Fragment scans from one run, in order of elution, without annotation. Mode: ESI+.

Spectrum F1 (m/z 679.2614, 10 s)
164.921 6
337.103 62
337.991 7
338.108 21
365.137 100
366.006 6
366.141 35
366.997 7
367.146 6
376.910 4
417.114 5
425.075 8
441.468 7
471.154 5
543.300 6
569.458 8
597.958 5
600.874 5

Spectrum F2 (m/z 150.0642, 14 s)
104.005 16
105.030 100
105.071 16
127.070 21
132.000 35
146.025 16
150.061 82

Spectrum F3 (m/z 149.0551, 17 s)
98.999 3
105.029 15
106.032 2
124.987 2
139.980 3
149.058 100

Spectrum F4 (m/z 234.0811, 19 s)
144.952 49
161.952 58
163.077 46
188.083 86
191.102 40
212.004 100

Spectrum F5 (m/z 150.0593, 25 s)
105.031 100
145.011 20
150.063 82

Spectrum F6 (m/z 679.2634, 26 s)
234.944 4
307.011 8
334.327 4
337.102 41
338.108 8
339.152 4
340.850 7
363.284 4
365.136 100
366.141 11
367.143 9
373.717 4
392.959 4
436.085 7
538.932 5
622.028 5
654.078 5
662.005 4

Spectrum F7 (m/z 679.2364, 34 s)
163.075 6
243.100 4
337.103 56
338.106 20
351.965 5
365.136 100
366.099 6
366.139 47
367.147 8
375.965 6
399.016 5
443.102 6
446.923 6
489.570 5
558.684 5
580.711 5
622.027 10
668.983 6

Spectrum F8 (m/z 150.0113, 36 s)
91.053 27
105.030 100
107.998 28
150.014 30

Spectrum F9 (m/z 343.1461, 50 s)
105.030 31
163.073 100
171.017 6
245.883 7
264.910 9
283.030 17
283.269 8
291.147 6
323.049 9
327.104 5
341.272 5

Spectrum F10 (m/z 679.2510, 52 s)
247.086 5
251.131 4
257.132 3
295.110 3
337.105 55
338.115 8
365.135 100
365.902 3
366.138 15
367.150 4
425.105 4
484.732 3
486.447 4
501.861 4
513.842 3
517.857 3
520.874 4
583.411 3

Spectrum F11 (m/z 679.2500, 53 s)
250.010 3
334.097 5
337.103 60
338.104 31
365.081 6
365.137 100
366.140 32
367.145 4
399.039 4
425.962 5
516.420 3
530.029 4
551.888 5
559.387 4
566.938 7
587.263 4
606.981 4
607.393 5

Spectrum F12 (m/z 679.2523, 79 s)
157.088 7
337.106 61
338.108 9
351.699 8
362.113 5
365.138 100
365.705 5
366.136 20
392.118 5
437.128 5
492.004 5
514.032 5
519.853 6
526.750 7
551.049 6
582.815 6
595.829 6
636.347 6

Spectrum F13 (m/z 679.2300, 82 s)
150.053 5
223.081 4
337.101 29
338.109 16
339.112 5
365.052 4
365.137 100
366.137 18
370.819 4
429.902 4
529.018 4
551.304 4
572.902 4
592.721 5
602.895 6
618.921 4
622.014 4
650.018 4

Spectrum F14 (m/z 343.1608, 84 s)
105.031 24
163.073 100
164.077 11
185.048 6
214.982 8
245.029 6
263.960 4
281.916 6
290.863 7
296.043 8
300.848 6
303.119 5
313.203 6
327.230 4

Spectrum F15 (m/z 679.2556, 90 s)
184.871 6
330.976 4
337.105 47
338.105 12
365.138 100
366.134 26
367.133 6
368.156 7
427.021 6
450.293 7
451.099 7
453.894 6
457.967 4
487.052 5
504.950 7
531.682 5
585.049 9
605.405 6

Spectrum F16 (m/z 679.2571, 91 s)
299.842 4
321.049 7
337.105 40
338.115 13
365.139 100
366.141 18
369.443 3
380.065 6
415.085 3
446.138 4
478.399 5
506.364 4
519.113 8
582.223 5
629.783 3
651.698 4

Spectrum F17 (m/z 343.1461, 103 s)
91.050 4
105.035 15
163.075 100
164.077 33
209.115 4
213.126 5
215.047 4
237.076 5
264.907 4
268.962 6
283.111 9
303.903 6
309.989 5
325.278 6
328.917 5
339.032 4
341.271 3

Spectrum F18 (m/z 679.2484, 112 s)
321.003 5
337.105 75
338.101 9
365.137 100
366.141 41
401.428 5
433.814 5
472.828 4
484.725 5
487.926 6
522.945 5
527.000 6
533.487 7
566.113 5
577.013 6
586.037 6
586.813 7
656.891 5

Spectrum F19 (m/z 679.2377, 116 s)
160.981 4
239.093 5
248.086 6
337.103 59
338.104 9
356.850 5
365.061 6
365.137 100
366.140 35
366.424 4
367.132 6
468.063 6
515.782 5
539.195 6
570.780 4
603.226 5
605.833 5
606.728 4

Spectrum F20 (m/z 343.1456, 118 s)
105.029 26
146.067 6
163.074 100
164.079 12
212.927 9
221.007 8
265.020 6
267.071 5
271.895 6
273.927 9
285.154 7
301.208 7
305.094 7
307.281 9
320.900 5
321.086 6
323.281 5

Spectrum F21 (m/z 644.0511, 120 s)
281.996 24
315.122 23
347.264 22
407.025 25
413.989 31
435.069 24
468.065 27
474.975 31
498.296 21
504.498 29
520.731 35
550.928 21
566.168 22
602.023 44
603.009 23
638.984 28
641.014 32
641.509 100

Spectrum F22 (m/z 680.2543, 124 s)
308.079 5
332.940 3
337.106 64
338.110 7
339.114 4
350.280 4
357.428 4
364.802 4
365.001 4
365.136 100
365.259 4
366.134 15
367.141 13
415.089 4
494.891 4
504.985 3
529.271 4
540.919 4

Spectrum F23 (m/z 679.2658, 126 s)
263.024 5
301.888 5
337.104 63
338.113 19
354.999 6
357.881 8
364.215 6
365.135 100
366.139 25
372.101 7
390.879 5
406.833 5
417.069 4
430.915 6
517.437 4
524.579 8
622.028 7
623.502 5

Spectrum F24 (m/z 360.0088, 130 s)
163.072 100
166.914 7
197.009 16
217.139 11
222.950 7
252.964 5
288.191 6
331.395 9
332.195 8
342.951 5
357.889 6

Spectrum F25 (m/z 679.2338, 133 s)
337.104 34
338.108 9
346.997 4
352.028 4
365.137 100
366.143 36
367.143 7
369.324 5
416.921 4
427.879 4
447.970 4
461.457 5
517.725 4
527.734 4
529.868 4
562.908 5
601.029 5
645.893 4

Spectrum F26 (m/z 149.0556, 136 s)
105.029 23
137.038 3
143.996 4
149.058 100

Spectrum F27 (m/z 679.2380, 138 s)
93.070 4
149.060 5
239.094 4
337.108 40
338.106 16
339.112 4
365.136 100
365.307 4
366.141 23
367.130 3
398.458 4
404.378 4
488.968 4
500.949 4
508.076 4
552.099 4
588.310 5
637.422 4

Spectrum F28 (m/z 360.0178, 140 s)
105.029 6
163.075 100
217.136 7
241.946 11
251.132 9
263.001 9
269.116 6
280.972 5
314.063 9
328.969 7
339.120 9
349.012 7
357.830 7

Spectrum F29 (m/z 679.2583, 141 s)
330.822 3
337.105 56
338.108 16
364.307 3
365.135 100
365.194 4
366.140 20
367.140 9
368.004 3
405.251 3
407.006 3
450.354 3
459.219 3
482.834 3
487.551 4
524.413 3
558.376 3
578.154 4

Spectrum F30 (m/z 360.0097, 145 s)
105.028 7
163.076 100
164.077 7
191.962 7
195.060 6
246.940 7
292.035 7
300.975 12
313.195 8
323.066 12
324.974 9
330.965 11
331.034 7
333.295 5
337.201 8
343.165 7
353.934 8
358.067 11

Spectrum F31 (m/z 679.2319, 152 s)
297.005 3
323.656 3
327.028 3
337.108 43
338.107 9
365.135 100
366.137 28
367.171 3
414.845 3
428.869 3
460.020 4
486.013 4
515.577 3
563.714 3
580.361 3
583.055 4
595.523 2
622.031 3

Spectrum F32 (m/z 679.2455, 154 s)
125.089 3
317.108 5
335.095 4
336.991 4
337.106 50
338.112 12
365.138 100
366.140 26
367.142 5
426.050 5
459.996 6
501.147 5
524.081 3
577.847 5
585.050 3
606.070 4
622.029 5
651.985 4

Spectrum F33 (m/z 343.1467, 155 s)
105.030 17
149.059 5
158.897 6
158.928 5
161.045 6
163.073 100
190.016 6
200.979 5
226.091 5
240.173 4
247.878 5
252.044 5
267.055 6
269.197 5
282.081 7
286.973 4
289.283 6
341.275 13

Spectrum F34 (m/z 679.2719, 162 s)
115.033 3
167.034 3
224.929 4
265.037 3
295.034 3
320.058 4
337.104 52
338.108 10
365.135 100
366.141 29
381.804 3
400.154 3
405.086 3
545.978 4
580.016 3
606.904 3
622.033 7
677.002 3

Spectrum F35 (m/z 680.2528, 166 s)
245.067 6
275.990 4
295.957 4
337.105 78
338.108 10
355.069 4
365.136 100
366.139 30
367.142 4
396.910 4
421.895 4
455.505 4
458.857 4
491.017 4
492.369 5
509.934 4
512.988 4
587.100 4

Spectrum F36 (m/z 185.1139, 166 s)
123.938 6
138.991 5
139.069 6
139.982 6
141.098 7
146.959 9
154.937 6
163.107 11
169.043 10
170.056 6
181.124 23
181.952 18
185.115 100

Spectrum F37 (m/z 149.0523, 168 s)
105.030 100
116.970 6
118.044 9
123.012 9
128.015 6
129.030 8
131.998 9
147.015 15

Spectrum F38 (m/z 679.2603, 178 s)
324.991 5
337.105 54
338.111 18
339.106 5
339.687 5
340.991 6
362.384 5
365.135 100
366.141 62
465.990 5
518.347 5
530.942 4
534.415 6
607.278 5
622.038 5
630.008 5
663.056 5
676.352 5

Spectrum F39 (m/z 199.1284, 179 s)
91.046 11
105.931 8
120.029 10
128.942 7
141.086 10
158.003 5
158.961 15
169.014 7
176.972 17
177.960 5
179.787 7
181.088 16
191.077 12
199.129 100

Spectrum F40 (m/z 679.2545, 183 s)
337.101 40
338.110 23
339.086 4
365.076 5
365.137 100
366.140 35
367.147 5
379.938 4
455.017 4
459.277 3
461.851 3
509.352 3
521.431 5
529.979 3
540.008 3
610.448 3
614.081 4
642.024 3

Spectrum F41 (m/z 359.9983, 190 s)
143.093 8
163.073 100
207.018 6
230.958 7
258.960 9
270.949 9
283.046 6
295.943 9
313.037 9
317.940 10
328.997 6
330.961 10
338.097 9

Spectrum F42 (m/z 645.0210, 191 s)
313.036 38
329.097 56
334.099 66
337.096 100
361.966 34
377.413 40
378.999 38
389.117 44
400.972 37
408.953 54
432.028 65
450.952 34
452.962 47
453.474 41
493.082 43
541.061 41
556.581 44
563.514 49

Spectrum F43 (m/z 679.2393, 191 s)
337.105 32
338.107 8
365.134 100
366.138 27
416.072 3
420.243 3
429.260 5
448.023 4
452.998 3
496.053 4
508.808 5
586.194 3
586.988 4
599.091 3
622.038 4
625.423 3
634.996 3
655.362 4

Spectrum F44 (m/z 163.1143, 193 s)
89.051 37
107.019 42
109.018 41
110.035 34
115.940 23
119.002 32
127.095 38
137.012 42
137.052 74
149.062 92
160.070 100
163.111 80

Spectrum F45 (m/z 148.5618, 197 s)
105.029 100
139.560 43

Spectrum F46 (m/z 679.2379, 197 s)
245.108 5
256.027 4
337.106 66
338.101 16
365.136 100
365.291 5
366.136 30
370.000 4
392.082 3
424.909 5
442.405 5
475.023 5
524.037 3
535.898 5
544.056 4
579.462 4
603.108 4
616.962 4

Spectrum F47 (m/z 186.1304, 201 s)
75.930 7
79.018 6
84.965 7
98.977 9
99.043 6
107.048 7
127.026 7
127.088 16
143.956 7
145.121 7
146.110 6
150.967 7
163.113 100
163.940 5
164.091 6
164.120 12
165.115 12
181.123 40

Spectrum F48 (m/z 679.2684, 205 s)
249.164 3
337.102 56
338.113 17
364.437 3
365.063 3
365.135 100
366.142 15
366.263 3
367.145 6
378.936 3
407.061 3
473.942 3
488.096 5
521.576 4
615.011 3
622.043 4
641.530 4
661.856 6

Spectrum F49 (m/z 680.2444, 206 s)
175.097 5
306.005 6
337.107 41
338.109 10
342.064 4
362.100 5
365.136 100
366.142 29
386.975 4
409.057 3
426.810 3
436.770 5
496.109 3
532.941 3
563.012 4
588.995 4
622.844 3
634.182 4

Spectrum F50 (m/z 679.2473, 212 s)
257.009 5
259.968 4
337.102 39
338.110 10
339.115 5
365.134 100
366.141 22
367.138 5
441.368 4
456.508 4
483.032 4
501.897 4
523.114 4
566.477 4
570.000 4
608.954 4
621.134 4
659.013 5

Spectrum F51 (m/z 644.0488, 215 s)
291.853 46
311.186 35
337.057 35
337.103 68
338.111 63
346.969 40
371.101 38
375.005 42
392.114 35
396.033 34
450.130 54
480.793 40
553.034 35
555.930 37
602.018 40
604.007 48
605.031 66
622.014 100

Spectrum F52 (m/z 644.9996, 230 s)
231.005 36
337.097 38
365.132 100
403.061 36
412.961 53
413.189 59
456.969 47
525.054 53
530.018 47
535.999 38
537.850 39
558.917 38
563.112 41
567.615 44
568.664 36
581.042 36
622.021 39
625.065 45

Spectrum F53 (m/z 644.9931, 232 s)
85.096 37
215.035 43
280.949 41
305.879 40
306.079 37
337.107 100
342.994 35
407.055 54
417.094 40
461.116 37
536.510 44
538.095 34
552.984 57
554.627 59
570.791 34
581.479 43
602.033 38
607.294 76

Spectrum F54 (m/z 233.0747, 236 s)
165.004 31
177.086 64
180.041 42
182.993 44
190.004 64
190.044 36
209.056 100
214.123 40
218.075 62
221.149 36
227.056 33

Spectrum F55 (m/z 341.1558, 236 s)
100.114 11
105.033 14
134.100 6
163.074 100
164.075 8
218.872 7
235.090 8
253.976 7
265.248 9
319.070 6
339.108 38
339.298 9

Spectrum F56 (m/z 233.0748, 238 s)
110.109 10
124.039 8
163.076 6
185.958 8
189.971 8
193.025 12
193.945 7
195.016 8
197.016 9
209.046 12
210.119 8
210.945 8
217.029 11
217.988 9
233.079 100

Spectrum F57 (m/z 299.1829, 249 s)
235.863 6
237.142 6
256.258 18
263.240 7
283.051 9
297.241 14
299.182 100

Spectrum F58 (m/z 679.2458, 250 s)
95.044 5
337.106 50
365.136 100
366.138 27
371.169 3
384.802 3
399.067 4
501.982 4
540.956 4
555.446 4
574.254 5
577.078 4
598.793 4
636.439 4
651.005 4
663.050 5
676.259 4
677.457 5

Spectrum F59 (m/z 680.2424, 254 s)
178.043 4
240.143 5
337.105 57
338.102 17
339.109 9
365.086 9
365.137 100
366.140 20
367.146 8
422.051 5
442.033 6
442.268 6
480.548 6
500.058 5
509.107 4
536.182 5
591.019 4
622.028 5

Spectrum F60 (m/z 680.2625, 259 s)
90.970 4
233.038 5
292.032 5
321.991 4
334.854 4
337.103 52
338.117 6
340.948 5
365.074 4
365.137 100
366.076 4
366.139 14
367.138 7
528.804 4
531.451 4
559.444 4
638.046 5
678.436 4

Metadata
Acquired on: maXis
Run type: blank
Data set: DrugMetabolism
